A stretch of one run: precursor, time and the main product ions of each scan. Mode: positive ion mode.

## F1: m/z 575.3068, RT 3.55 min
dominant: 244.131
intermediate: 147.077, 219.107, 183.154, 245.134, 227.103, 220.114, 357.217, 251.157, 191.120, 223.163, 148.073, 226.083, 385.311, 162.110, 235.121, 411.170, 403.078
minor: 151.088, 411.259, 371.100, 525.203, 324.196, 437.264, 266.155, 453.106, 195.112, 253.145

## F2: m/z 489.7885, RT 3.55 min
dominant: 244.130
intermediate: 147.077, 169.137, 229.155, 227.101, 166.092, 428.263, 245.125, 197.131, 378.189
minor: 291.140, 369.240, 246.142, 327.185, 261.125, 167.096, 403.176, 307.670, 255.100, 192.111, 175.120, 228.109, 426.228, 152.143, 226.116, 338.154, 375.218, 466.228

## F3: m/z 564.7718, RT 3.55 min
dominant: 261.125, 233.130, 155.083, 217.132
intermediate: 361.178, 245.125, 357.152, 408.213, 183.146, 409.198, 437.202, 362.185, 361.693, 556.758, 455.213, 161.063, 262.125, 483.244, 252.105, 502.272, 434.722, 207.084, 207.127, 246.128, 215.157, 483.749, 195.146, 512.249

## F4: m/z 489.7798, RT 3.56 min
dominant: 244.130
intermediate: 169.132, 428.262, 245.130, 166.084, 403.193, 229.166, 229.153, 147.078, 428.292, 378.198, 318.688, 155.080, 210.156, 293.161, 228.118, 429.264, 413.152, 167.086, 408.253, 272.135, 398.226, 374.095, 216.095
minor: 310.218, 209.924, 281.099, 369.248

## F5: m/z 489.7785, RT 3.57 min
dominant: 244.130, 169.133
intermediate: 428.271, 197.129, 147.074, 279.129, 338.135, 429.259, 196.077, 237.121, 279.163, 369.749, 403.176, 245.134, 229.162, 369.243, 378.216, 302.682, 370.718, 246.147, 166.082, 437.229, 281.053, 218.114, 462.021, 185.168, 437.189, 323.868

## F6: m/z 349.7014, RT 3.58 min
dominant: 226.121, 339.197, 211.139, 258.104
intermediate: 213.157, 241.081, 276.173, 198.123, 183.147, 294.149, 293.205, 321.185, 209.958, 152.049, 192.982, 339.163, 341.181, 165.139, 200.110, 200.135, 252.887, 265.201, 148.010, 254.153, 340.245, 268.840, 310.176, 153.104

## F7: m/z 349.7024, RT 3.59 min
dominant: 226.120, 339.194
intermediate: 211.142, 327.159, 183.151, 230.116, 258.113, 198.123, 227.126, 338.207, 340.208, 337.141, 241.080, 157.057, 213.096, 321.192, 330.092, 236.127, 278.802, 168.091, 204.100, 213.078, 228.121, 248.893
minor: 267.158, 212.109, 240.101, 255.049

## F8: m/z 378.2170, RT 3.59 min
dominant: 226.120, 355.162, 198.122
intermediate: 197.136, 226.162, 258.106, 167.082, 217.141, 229.157, 357.178, 171.117, 185.005, 227.128, 201.122, 195.066, 183.122, 221.127, 300.915, 230.174, 327.179, 315.180, 153.105, 356.154, 260.196, 310.141, 334.991, 337.161, 230.125

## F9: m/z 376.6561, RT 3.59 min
dominant: 226.120, 355.161
intermediate: 198.128, 356.168, 258.105, 339.186, 171.114, 338.135, 252.035, 227.123, 327.193, 197.131, 183.113, 201.120, 216.087, 368.134, 357.188, 147.110, 157.109, 365.130, 232.018, 155.117, 198.148, 280.141, 311.827, 240.097, 266.081, 178.143

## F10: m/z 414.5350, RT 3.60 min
dominant: 263.140, 217.083
intermediate: 181.064, 264.142, 370.707, 166.098, 245.071, 215.140, 197.161, 314.674, 166.084, 216.103, 176.114, 312.115, 408.905, 342.102, 412.797, 326.187, 385.714, 229.154, 336.141, 367.763, 277.125, 199.071, 390.888, 209.073, 376.458, 158.122

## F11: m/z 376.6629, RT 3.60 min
dominant: 355.161, 226.116, 198.126
intermediate: 356.172, 258.105, 212.107, 252.045, 197.129, 357.194, 327.160, 173.986, 365.122, 185.101, 288.206, 231.170, 297.125, 227.118, 338.134, 229.155, 207.017, 230.145, 183.114, 239.043, 209.086, 183.028, 337.201, 169.009, 250.032

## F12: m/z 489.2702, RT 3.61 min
dominant: 169.133, 428.265, 369.235, 197.129, 338.138
intermediate: 155.083, 429.261, 369.738, 409.212, 428.338, 166.088, 310.212, 241.082, 213.092, 437.190, 176.120, 293.161, 229.156, 338.029, 272.133, 183.149, 403.158, 371.236, 288.208, 170.135, 167.082, 175.121
minor: 183.125

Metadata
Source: Pseudomonas psychrophila
Strain: JB418
Medium: 10% cheese curd agar
Extract: acetonitrile
Method: Bruker compact qTOF, 90% methanol
Title: 20200311 Pseudomonas psychrophila sp JB418 MS2
